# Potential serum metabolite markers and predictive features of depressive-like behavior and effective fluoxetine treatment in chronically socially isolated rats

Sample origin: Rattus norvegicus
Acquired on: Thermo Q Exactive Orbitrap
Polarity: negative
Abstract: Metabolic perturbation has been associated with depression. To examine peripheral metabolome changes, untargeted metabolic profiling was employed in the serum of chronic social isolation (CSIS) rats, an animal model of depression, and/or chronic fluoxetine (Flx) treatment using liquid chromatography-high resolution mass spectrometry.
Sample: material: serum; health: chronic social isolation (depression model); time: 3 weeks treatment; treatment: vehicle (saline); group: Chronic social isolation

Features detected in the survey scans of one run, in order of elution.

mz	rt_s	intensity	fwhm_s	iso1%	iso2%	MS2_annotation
799.5724	61	5.2e5	10	-	-
89.0251	65	1.2e7	17	4	-
61.9882	65	1.8e6	17	-	-
197.8086	65	1.2e6	10	-	-
195.8115	65	9.8e5	10	-	-
199.8057	65	5.8e5	10	-	-
149.9955	68	1.8e6	17	-	-
185.1190	71	5.6e6	10	11	-
141.1297	71	1.3e6	14	-	-
335.2229	75	2.8e6	14	-	-
187.1346	75	1.3e6	14	10	-
201.0564	75	1.2e6	11	12	-
157.0879	75	1.2e6	11	-	-
181.0879	75	1.2e6	11	-	-
61.9882	78	3.1e6	24	-	-
159.1037	78	8.1e5	14	-	-
281.0124	78	5.2e5	17	-	-
271.2278	78	5.0e5	14	-	-	C16H31O3-
131.0726	82	3.8e6	10	-	-
437.2907	82	1.2e6	10	-	-
143.0724	82	1.1e6	10	-	-
103.0407	82	1.0e6	10	-	-
187.0983	82	9.9e5	10	-	-
229.1447	82	9.8e5	14	-	-
201.1139	82	5.5e5	14	-	-	C10H17O4-
129.0571	85	2.6e7	13	7	-
137.0256	85	9.3e6	10	-	-
117.0571	85	7.3e6	13	5	-
71.0139	85	1.9e6	10	-	-
158.0833	85	1.7e6	10	-	-
104.0445	85	1.7e6	10	-	-
145.0517	85	1.2e6	10	-	-
367.2125	85	5.4e5	17	22	-
129.0206	88	2.7e6	13	-	-
161.0465	88	2.3e6	13	-	-
230.9969	92	6.3e8	10	-	-
151.0409	92	1.0e8	10	-	-
178.0516	92	6.8e7	10	9	-
201.0232	92	6.5e7	13	-	-
245.0123	92	5.4e7	17	-	-	C9H9O6S-
465.3034	92	1.1e7	10	-	-
165.0564	92	8.6e6	13	-	-
265.1474	92	2.4e6	16	-	-
121.0670	92	2.2e6	16	-	-
159.0671	92	7.0e5	16	-	-
161.0829	92	4.9e5	13	-	-
89.0250	95	1.0e9	13	0	1
172.9921	95	1.0e8	10	-	-
112.9869	95	4.4e7	10	-	-
153.0203	95	2.1e7	13	-	-
245.0487	95	2.7e6	13	-	-	C10H13O5S-
147.0673	95	2.6e6	13	6	-
187.0426	95	2.2e6	16	7	5
189.0774	95	1.8e6	13	-	-
116.9084	95	1.6e6	13	-	-
118.9053	95	1.3e6	13	-	-
203.0567	95	7.0e5	13	-	-
186.0462	95	6.4e5	10	-	-
325.1841	95	6.2e5	10	-	-
90.0272	95	5.2e5	13	-	-
131.0362	98	9.5e6	10	-	-
115.0414	98	6.6e6	13	5	-
87.0458	98	4.9e6	16	-	-
343.0855	98	4.3e6	10	-	-
239.9974	98	4.3e6	10	-	-
175.0619	98	3.8e6	16	-	-
87.0093	98	2.2e6	45	-	-
329.0269	98	1.1e6	10	-	-
133.0519	105	1.6e7	16	7	1
61.9882	105	1.3e6	19	-	-
225.0442	105	5.8e5	13	-	-
218.1038	108	2.4e7	13	-	-
204.9817	108	5.3e6	13	-	-	C6H5O6S-
129.0207	108	3.1e6	10	6	-
329.0699	108	9.7e5	13	-	-
89.0250	111	2.7e8	26	3	-
333.0074	111	2.0e6	13	-	-	C15H9O7S-
61.9882	111	1.4e6	10	-	-
188.0935	111	5.8e5	10	-	-
321.0436	114	1.2e6	16	-	-
161.0466	114	4.9e5	13	-	-
241.0833	118	7.7e5	13	-	-
117.0207	121	8.2e7	16	4	1
235.0462	121	2.0e6	13	7	2
89.0250	127	9.0e7	13	-	-
75.0089	131	8.5e5	16	-	-
157.9019	131	4.8e5	13	-	-
211.0288	134	6.7e6	13	6	4
116.0366	134	1.2e6	13	4	-
298.9783	137	1.5e6	10	-	-
242.9968	137	8.0e5	13	-	-	C9H7O6S-
222.0810	140	2.9e6	10	8	-
161.0465	140	1.9e6	13	6	8	C6H9O5-
89.0250	144	7.4e7	17	-	-
181.0515	144	4.9e6	13	9	-
217.0528	144	5.0e5	10	-	-
135.0464	144	4.9e5	10	-	-
188.0031	150	1.9e6	13	-	-
61.9882	150	1.0e6	23	-	-
146.0470	150	7.2e5	13	-	-
89.0250	154	6.1e7	10	4	-
87.0094	154	3.3e6	13	-	-
160.0625	154	1.9e6	13	6	-
607.4216	157	1.3e6	17	38	8
233.0127	157	5.8e5	17	9	5
273.0728	160	7.9e5	13	-	-
263.0439	160	6.1e5	13	-	-
227.0679	160	5.4e5	13	-	-
579.3902	164	3.1e6	16	36	7	C33H55O8-
204.9817	164	1.4e6	17	-	-	C6H5O6S-
142.0520	164	5.1e5	20	6	-
73.0296	167	2.6e6	16	-	-
61.9882	167	2.5e6	13	-	-
217.0180	167	1.0e6	16	8	3	C8H9O5S-
115.0050	167	8.1e5	20	-	-
129.0570	167	6.7e5	52	-	-
252.0878	167	5.3e5	13	28	-	C12H14NO5-
551.3585	170	9.7e5	13	31	8
243.0640	170	5.2e5	10	-	-
128.0366	177	2.7e7	19	6	1
273.0075	177	1.5e7	13	12	4
242.9969	177	5.0e6	13	9	5	C9H7O6S-
226.0184	177	2.7e6	16	11	4
257.0780	177	1.1e6	13	11	-
193.0511	177	1.1e6	13	11	-
182.0468	177	9.5e5	16	11	-
134.0503	177	8.8e5	16	-	-
119.0514	177	6.8e5	13	9	-
160.0447	180	4.3e6	13	18	4
239.9975	180	2.1e6	13	11	5	C9H6NO5S-
215.1043	180	8.8e5	16	9	-	C9H16N2O4 [M-H]-
73.0296	180	7.8e5	19	-	-
268.9971	180	6.6e5	13	-	-
514.0115	180	6.4e5	13	22	-
160.0415	180	6.0e5	16	-	-
164.0519	183	8.8e5	13	-	-
315.0478	183	6.1e5	13	14	10
89.0250	193	4.5e7	13	-	-
245.0126	193	1.3e7	26	9	4
491.0322	193	5.1e5	13	22	-
110.9771	199	1.7e6	16	-	-
126.9063	203	2.3e7	13	-	-
217.0528	203	9.6e5	29	7	-
242.9969	206	1.2e7	16	9	4
87.0093	206	5.4e6	10	12	2
297.0977	206	2.3e6	19	16	-	C14H17O7-
171.0420	206	9.4e5	13	-	-
163.0410	206	6.2e5	19	-	-
119.0362	209	8.3e7	16	4	1
128.0366	209	1.1e7	13	5	-
246.9918	209	1.1e7	13	8	3
261.0072	209	7.9e6	13	8	5
226.0184	209	7.6e6	13	12	-
90.0283	209	3.9e6	13	-	-
160.0447	209	2.7e6	13	-	-
115.0050	209	1.9e6	13	-	-
197.0324	209	1.7e6	13	-	-
133.0518	209	1.6e6	16	7	-
147.0310	209	1.3e6	16	6	-	C5H7O5-
333.0074	209	1.2e6	13	-	-
621.4010	209	8.4e5	13	31	-
89.0279	209	7.3e5	16	-	-
164.0518	209	7.2e5	13	-	-
161.0463	209	6.5e5	16	-	-
225.0882	209	6.2e5	13	-	-
75.0089	209	5.0e5	16	-	-
89.0250	212	1.2e8	16	2	1
61.9882	212	8.4e6	19	-	-
275.0230	212	6.7e6	16	9	4	Dihydro-ferulic acid sulfate, C10H12O7S [M-H]-
242.0131	212	4.5e6	16	11	5
216.9707	212	3.3e6	16	-	-
172.9921	212	3.2e6	16	7	5
216.9926	212	3.1e6	16	-	-
117.0207	212	2.9e6	19	6	7
216.9903	212	2.7e6	13	-	-
129.0570	212	2.4e6	13	-	-
167.0358	212	2.2e6	13	-	-
73.0296	212	1.2e6	19	5	-
216.9676	212	1.1e6	16	-	-
216.9958	212	1.1e6	16	-	-
103.0411	212	1.1e6	16	-	-
115.0414	212	7.8e5	13	8	-
126.9372	212	7.6e5	19	-	-
96.9609	212	7.3e5	10	-	-
129.0207	212	7.1e5	16	-	-
119.0317	212	6.0e5	13	-	-
284.9685	212	5.1e5	13	-	-
217.0663	212	5.1e5	16	-	-
253.0352	212	5.0e5	16	-	-
128.9343	212	4.9e5	19	-	-
160.0625	212	4.9e5	16	-	-
216.9817	215	4.8e8	16	7	4
189.0413	215	3.2e7	13	8	1
137.0255	215	2.6e7	16	10	-
194.0465	215	2.1e7	13	8	-	C9H8NO4-
93.0354	215	1.8e6	13	5	-
273.0073	215	9.7e5	16	-	-
89.0231	215	9.4e5	19	10	-
149.9955	215	9.0e5	201	-	-
210.0086	215	7.2e5	13	-	-
150.0570	215	7.1e5	13	-	-
174.0177	215	6.1e5	13	-	-
86.0001	215	5.4e5	26	-	-
91.0043	215	5.2e5	26	-	-
116.9085	215	5.1e5	23	-	-
117.0212	225	5.5e5	19	-	-
89.0250	229	4.3e7	26	-	-
146.0470	229	3.9e6	13	5	-
87.0094	229	1.4e6	20	-	-
61.9883	232	6.2e6	10	-	-
188.0572	232	1.4e6	13	8	-
61.9882	238	1.6e7	10	0	1
217.0529	238	1.8e6	29	7	1
187.0427	238	1.7e6	33	7	1
247.0631	238	8.3e5	23	8	-
88.0410	238	7.5e5	10	2	-
194.0498	238	7.0e5	23	-	-
131.0474	238	6.5e5	13	5	-
194.0426	238	4.9e5	16	-	-
61.9882	242	2.2e7	16	0	1
146.9671	242	6.6e5	23	-	-
61.9883	245	2.3e7	16	0	1
147.0310	245	1.2e6	43	-	-	C5H7O5-
87.0094	245	1.0e6	16	-	-
258.9917	255	2.1e6	23	10	4
498.2894	258	1.6e6	26	28	3
90.0284	264	1.2e6	46	-	-
216.9815	264	9.1e5	23	7	4
327.0721	271	5.6e5	17	16	-
540.0815	275	4.9e5	13	24	-
212.0030	281	5.7e7	20	8	4
89.0250	281	3.0e7	17	-	-
425.0120	281	2.5e6	20	17	8
672.0750	281	1.8e6	20	28	14
291.9591	281	6.2e5	20	9	11
231.9924	284	9.2e5	20	8	4	C7H6NO6S-
563.0549	288	5.9e5	13	24	-
105.0205	291	2.0e6	37	5	-
89.0250	298	3.3e7	23	-	-
61.9882	298	1.9e6	30	-	-
174.0416	298	9.0e5	20	7	-
254.9819	304	9.6e6	23	6	4	C6H7O9S-
281.0546	311	1.7e6	17	9	31
245.0781	311	1.0e6	13	9	-
175.0256	311	8.6e5	43	7	-	C6H7O6-
291.0834	311	7.7e5	17	12	-
308.0735	311	6.4e5	17	10	-
187.0732	314	9.5e5	17	7	2
157.0283	314	7.2e5	13	4	32
147.0311	314	5.5e5	53	-	-	C5H7O5-
90.0284	318	1.0e6	33	-	-
87.0094	318	9.9e5	23	-	-
243.0624	331	1.0e7	17	10	1
279.0390	331	7.4e6	20	10	31
289.0679	331	4.9e6	17	11	2
222.9923	331	3.0e6	17	6	5	C6H7O7S-
306.0580	331	2.5e6	20	10	2
333.0940	331	1.4e6	17	11	2
467.0612	331	8.0e5	17	16	-
349.0889	331	7.0e5	17	14	-
227.9977	331	4.9e5	20	7	3
424.1033	338	4.9e5	17	16	-
239.9976	341	3.6e6	20	9	4
180.0345	341	2.8e6	20	5	5	C5H10NO4S-
89.0250	348	3.2e7	23	-	-
326.1245	348	7.0e5	20	15	2
145.0783	358	8.8e5	13	8	-
512.2682	358	7.3e5	17	27	-	C26H42NO7S-
292.1403	365	3.4e6	20	13	2
217.0834	365	1.9e6	17	7	1
172.0989	365	4.8e5	20	8	-
355.1358	368	8.5e5	20	12	2
349.1140	378	1.9e6	13	15	-
232.9765	378	1.8e6	13	7	4
90.0284	378	1.3e6	63	-	-
188.9871	385	9.6e5	13	5	-	C6H5O5S-
89.0251	391	3.8e7	33	3	-
61.9882	391	2.4e6	23	-	-
514.2839	391	1.8e6	13	27	3
149.0466	391	1.3e6	23	5	-
417.1192	394	2.6e6	13	22	3
87.0094	394	1.1e6	33	-	-
209.0673	398	1.2e7	13	8	1
199.0386	398	7.9e6	13	6	31
105.0205	398	1.6e6	50	-	-
213.9766	398	1.6e6	13	17	-
253.0930	398	1.0e6	13	9	-
226.0573	398	9.7e5	13	7	3
133.0155	398	8.7e5	63	5	-
218.9973	398	6.7e5	13	-	-
61.9882	401	3.2e6	17	-	-
885.5507	418	3.3e6	14	49	15
213.9766	418	2.5e6	17	15	-
857.5193	418	1.5e6	10	50	23
514.2840	418	1.2e6	14	30	-
861.5504	425	5.5e5	17	46	15
833.5190	428	8.4e5	17	46	28
240.0186	428	8.0e5	13	-	-
105.0205	435	8.2e5	33	-	-
119.0362	441	5.0e5	34	-	-
197.8086	445	4.9e5	20	-	-
166.0188	448	6.9e6	13	4	5
457.2361	451	1.1e6	16	26	-
205.9790	455	4.3e6	16	16	-
250.7389	455	6.6e5	23	-	-
412.9643	455	5.9e5	13	15	-
331.6551	458	9.7e5	13	-	-
329.6572	458	7.8e5	13	-	-
232.9856	458	5.6e5	10	-	-
230.9876	458	4.8e5	10	-	-
160.8439	461	2.0e6	10	-	-
371.6090	461	6.1e5	16	-	-
78.9192	464	4.6e7	20	-	-
294.6884	464	6.3e6	16	4	97
177.8703	464	4.7e6	13	-	-
375.6047	464	3.1e6	16	2	61
175.8723	464	2.5e6	13	-	-
179.8683	464	2.4e6	13	-	-
298.6842	464	2.2e6	16	4	9
162.8419	464	2.1e6	13	-	-
373.6068	464	2.1e6	16	2	-
158.8460	464	2.1e6	13	-	-
292.6905	464	2.1e6	16	-	-
91.0043	464	1.2e6	73	-	-
222.7652	464	7.9e5	23	-	-
224.7633	464	6.0e5	23	-	-
300.0087	464	5.9e5	13	6	93
182.8256	464	5.6e5	16	-	-
391.6664	464	5.5e5	13	-	-
389.6685	464	5.3e5	13	-	-
126.9235	464	4.8e5	13	-	-
80.9171	468	4.6e7	10	-	-
78.9192	468	4.4e7	20	-	-
90.0283	468	1.6e6	76	-	-
230.9876	471	5.1e5	13	-	-
152.0033	474	5.5e5	17	-	-
124.9926	478	1.2e7	13	2	4
500.2781	478	3.1e6	13	26	-
619.2890	478	3.0e6	13	32	7
524.2777	478	7.0e5	13	-	-
336.0725	478	5.6e5	17	16	-	C15H14NO8-
89.0250	481	4.9e7	13	-	-
480.3097	481	1.2e7	13	25	5
599.3205	481	1.1e7	13	28	6	LPI 18:0, C27H53O12P [M-H]-
478.2941	481	4.1e6	13	24	-
466.2936	481	6.3e5	10	25	-	LPE 17:0, C22H46NO7P [M-H]-
597.3048	481	6.0e5	13	36	-	LPI 18:1, C27H51O12P [M-H]-
452.2784	484	1.2e7	13	23	4	LPE 16:0, C21H44NO7P [M-H]-
476.2782	484	5.0e6	10	24	-
243.0623	484	4.1e6	10	-	-	C9H11N2O6-
571.2887	484	3.6e6	13	28	5	LPI 16:0, C25H49O12P [M-H]-
283.0781	484	8.8e5	10	-	-
595.2888	484	8.1e5	10	32	-	LPI 18:2, C27H49O12P [M-H]-
256.0594	484	6.5e5	13	-	-
585.3045	484	4.9e5	10	-	-	LPI 17:0, C26H51O12P [M-H]-
171.1149	487	7.5e5	10	-	-
464.3143	487	5.5e5	13	-	-
854.5922	494	1.7e6	10	53	18
850.5612	494	7.0e5	17	52	-
852.5762	494	6.8e5	20	48	-
826.5614	498	4.0e6	14	47	18
286.1044	498	6.8e5	10	-	-
830.5919	501	1.5e6	13	46	16	PC 36:2, C44H84NO8P [M+HCOO]-
544.2677	501	5.7e5	33	25	-	C26H43NO9P-
164.0728	504	1.3e7	10	-	-
802.5614	504	6.8e6	13	44	29	PC 34:2, C42H80NO8P [M+HCOO]-
174.0997	504	2.0e6	10	-	-
194.1040	508	7.4e6	13	7	-
778.5609	508	9.6e5	13	46	12
313.0565	508	5.7e5	13	-	-
269.0877	511	1.1e6	16	8	-
818.5559	511	1.0e6	13	52	15
112.9870	514	5.7e5	30	3	-
103.0411	514	5.6e5	60	-	-
71.0139	514	5.0e5	30	3	-
157.0377	518	5.7e7	10	4	1
135.0312	518	8.8e6	20	4	1
130.0885	518	3.8e6	13	7	-
215.0334	518	2.9e6	13	7	30
61.9882	518	1.8e6	20	-	-
90.0284	518	1.7e6	37	-	-
149.0465	518	1.6e6	26	5	-
87.0093	518	1.5e6	119	-	-
105.0205	518	1.3e6	23	3	-
119.0362	518	1.0e6	33	4	-
242.0520	518	8.1e5	13	7	-
145.0153	518	5.0e5	13	-	-
114.0322	521	5.3e6	10	-	-
97.0052	521	1.4e6	10	-	-
112.0530	521	8.8e5	13	-	-
158.0347	521	8.1e5	10	-	-
272.0889	524	2.6e7	10	11	-	C10H14N3O6-
226.0838	524	1.1e7	10	10	-
316.1148	524	6.8e5	10	-	-
90.0283	531	1.7e6	36	-	-
276.0174	531	7.0e5	10	-	-
857.6759	531	6.1e5	13	56	26	C48H94N2O8P-
167.0220	537	4.9e7	10	-	-
203.0834	537	2.5e7	10	12	-
747.5664	537	6.8e6	13	45	12
